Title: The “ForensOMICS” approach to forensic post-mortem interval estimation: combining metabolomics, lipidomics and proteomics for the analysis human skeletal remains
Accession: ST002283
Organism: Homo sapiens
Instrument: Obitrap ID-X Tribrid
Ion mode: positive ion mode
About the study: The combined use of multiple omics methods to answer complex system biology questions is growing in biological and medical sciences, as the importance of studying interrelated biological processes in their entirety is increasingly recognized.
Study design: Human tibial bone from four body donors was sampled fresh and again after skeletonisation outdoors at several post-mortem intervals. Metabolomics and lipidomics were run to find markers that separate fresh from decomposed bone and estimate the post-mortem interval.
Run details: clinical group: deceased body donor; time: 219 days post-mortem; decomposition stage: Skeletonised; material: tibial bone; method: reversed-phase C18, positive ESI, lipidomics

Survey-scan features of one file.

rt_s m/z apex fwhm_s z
109 1070.6508 3.8e5 7 -
109 816.2790 8.1e5 8 1
110 719.4652 6.5e5 8 2
110 837.2076 5.7e5 5 1
110 439.3321 3.7e5 8 -
110 734.4584 2.1e5 11 -
110 830.5330 1.8e5 3 -
110 771.4751 1.7e5 9 2
111 610.3814 7.4e5 7 -
111 519.0423 4.5e5 3 3
111 813.8287 3.4e5 10 -
111 672.4439 3.0e5 7 -
111 686.4618 2.5e5 7 -
111 569.3505 4.9e5 7 -
111 764.4959 4.0e5 7 -
111 622.4385 3.1e5 4 -
111 588.8700 2.2e5 10 -
111 793.9897 2.2e5 6 -
111 598.4175 2.0e5 5 -
112 544.8442 2.4e5 9 -
112 687.4051 1.8e5 6 -
112 697.9552 3.3e5 8 -
113 510.0324 3.2e5 3 -
113 1114.6759 2.7e5 9 -
113 565.3754 2.4e5 3 -
113 642.4778 2.1e5 4 -
113 690.9950 2.0e5 9 -
113 770.4558 1.8e5 5 -
113 763.4911 8.1e5 8 -
113 727.4494 7.2e5 4 2
113 762.4906 6.7e5 4 -
113 480.2953 6.5e5 6 1
113 402.2277 4.1e5 8 -
113 957.4944 3.7e5 4 -
113 631.4147 3.4e5 5 -
113 749.9633 3.3e5 8 -
113 640.9019 2.6e5 6 -
113 490.8007 2.4e5 6 -
113 922.6656 2.1e5 7 -
113 646.9700 1.8e5 3 -
114 366.2067 3.2e5 7 -
114 455.2876 2.5e5 7 2
114 442.3175 2.4e5 3 -
114 357.1472 2.4e5 9 -
114 607.7628 2.2e5 17 -
114 675.4394 6.1e5 6 2
114 864.6238 1.9e5 8 -
114 853.4688 1.9e5 6 -
114 423.3877 1.8e5 8 -
114 598.4882 1.7e5 12 -
115 697.4515 6.2e5 11 -
115 680.4765 4.2e5 2 -
115 587.3883 2.2e5 5 -
115 704.5420 1.9e5 5 -
115 814.4981 1.7e5 3 -
116 452.3209 3.2e5 9 -
116 509.6983 2.6e5 6 -
116 741.5014 5.5e5 6 1
116 800.5247 5.1e5 7 -
116 851.5248 4.9e5 6 -
116 684.4265 4.5e5 8 -
116 825.4176 4.4e5 6 -
116 777.5063 3.4e5 6 -
116 781.3914 3.4e5 5 -
116 673.4933 3.2e5 9 -
116 531.3873 2.8e5 8 -
116 453.3983 2.7e5 11 -
116 487.3606 2.6e5 8 -
116 809.4432 2.5e5 6 -
116 662.9145 2.3e5 6 -
116 821.5314 2.2e5 2 -
116 666.1307 1.8e5 8 3
116 749.5409 1.8e5 7 -
116 777.5768 1.8e5 4 -
116 713.0084 1.7e5 9 -
116 609.9027 1.7e5 5 -
116 637.1141 1.6e5 10 -
117 696.4430 8.2e5 6 -
117 963.6590 2.0e5 4 -
117 813.5008 5.1e5 9 -
117 403.3684 3.0e5 6 -
117 882.5676 2.7e5 7 -
117 382.2953 2.7e5 12 -
117 356.2795 2.6e5 12 -
117 636.4455 2.4e5 16 -
117 585.4402 2.2e5 10 -
117 684.5605 2.1e5 3 -
117 508.3243 1.9e5 8 -
117 642.4450 1.8e5 6 -
117 866.5984 1.8e5 8 -
118 596.8755 2.3e5 8 -
118 574.8620 2.6e5 6 -
118 800.0201 2.0e5 5 -
119 813.1678 6.1e5 8 -
119 358.2952 3.7e5 12 -
119 849.5586 7.5e5 4 1
119 836.5880 4.8e5 14 -
119 744.4668 4.5e5 5 -
119 546.3736 2.9e5 4 -
119 811.6005 2.8e5 6 -
119 711.9698 2.7e5 5 -
119 395.3631 2.6e5 7 -
119 763.4694 2.6e5 4 -
119 558.4179 2.5e5 5 -
119 945.6502 2.2e5 7 -
119 443.3355 2.1e5 9 -
119 524.3595 2.1e5 5 -
119 705.5162 2.0e5 7 -
119 590.3986 2.0e5 3 -
119 651.1204 1.8e5 9 -
119 661.4897 1.8e5 10 -
119 778.0079 1.6e5 7 -
120 700.4407 3.8e5 5 1
120 418.3682 3.5e5 5 -
120 733.4806 3.2e5 7 2
120 593.0878 3.1e5 3 -
120 786.4997 3.0e5 4 -
120 799.5183 2.6e5 8 -
120 755.9954 2.5e5 7 -
120 874.5715 2.5e5 5 -
120 830.5457 2.0e5 6 -
120 639.4470 1.7e5 7 -
121 689.4547 4.4e5 7 2
121 480.3340 3.5e5 6 2
121 656.4149 3.0e5 5 -
121 524.8626 2.3e5 6 -
121 528.4365 2.3e5 11 -
121 667.4423 2.2e5 7 -
121 418.3530 1.9e5 4 -
121 845.5846 1.8e5 7 -
121 730.5300 1.6e5 17 -
122 371.1630 5.2e5 6 -
122 507.3190 3.8e5 6 -
122 1183.2285 5.4e5 9 2
122 1192.7446 5.2e5 8 -
122 612.3889 3.4e5 5 -
122 617.4331 2.2e5 7 -
122 645.4307 1.7e5 5 -
123 812.8339 4.1e5 11 -
123 789.1555 3.6e5 6 3
123 1184.7312 3.0e5 7 -
123 794.8297 2.0e5 6 -
123 595.4203 2.2e5 5 2
123 867.5326 2.0e5 4 -
124 1192.2419 6.8e5 9 -
124 898.6077 3.0e5 7 1
124 912.0652 2.4e5 3 -
124 645.9319 2.0e5 3 -
124 1184.2308 6.0e5 9 -
125 781.5899 8.2e5 6 1
125 758.5138 3.4e5 8 -
125 607.4571 3.2e5 7 2
126 1191.7407 5.7e5 11 -
126 854.5816 5.4e5 6 1
126 807.5151 4.6e5 7 -
126 551.3944 4.2e5 6 2
126 529.3815 3.6e5 6 2
126 573.4078 3.5e5 6 -
126 536.3899 3.3e5 7 -
126 470.3318 2.5e5 9 -
126 671.4511 2.3e5 5 -
126 666.4659 2.3e5 5 -
126 568.3626 2.3e5 4 -
126 738.5383 2.2e5 6 -
126 536.3492 2.2e5 5 -
126 492.3451 2.1e5 6 -
126 834.5752 2.0e5 5 -
126 407.3369 1.9e5 27 -
126 583.7447 1.8e5 10 -
126 514.3569 1.7e5 8 -
126 616.4585 8.0e5 18 1
126 496.3057 6.6e5 4 1
126 572.4334 6.6e5 11 -
126 658.4738 3.8e5 14 -
126 636.4791 2.9e5 6 2
126 491.2921 2.3e5 3 -
126 385.1787 2.1e5 7 -
127 528.4084 6.0e5 7 -
127 814.5298 5.8e5 6 -
127 1190.2362 5.7e5 9 1
127 576.4103 4.8e5 5 -
127 1198.7488 4.5e5 7 2
127 532.3841 4.4e5 6 1
127 507.3684 4.4e5 6 -
127 485.3557 4.1e5 6 -
127 1148.2118 4.0e5 7 2
127 790.5500 2.5e5 13 -
127 492.8653 2.5e5 6 -
127 452.2789 2.3e5 8 -
127 666.0004 2.3e5 4 -
127 514.8781 1.9e5 14 -
127 881.1158 1.8e5 4 -
127 857.8531 1.7e5 5 3
127 794.4944 1.9e5 7 -
128 794.1601 2.8e5 5 -
128 514.3761 2.8e5 6 -
128 665.4984 2.6e5 7 -
128 507.8702 2.5e5 6 -
128 485.8575 2.4e5 5 -
128 389.1122 2.2e5 4 -
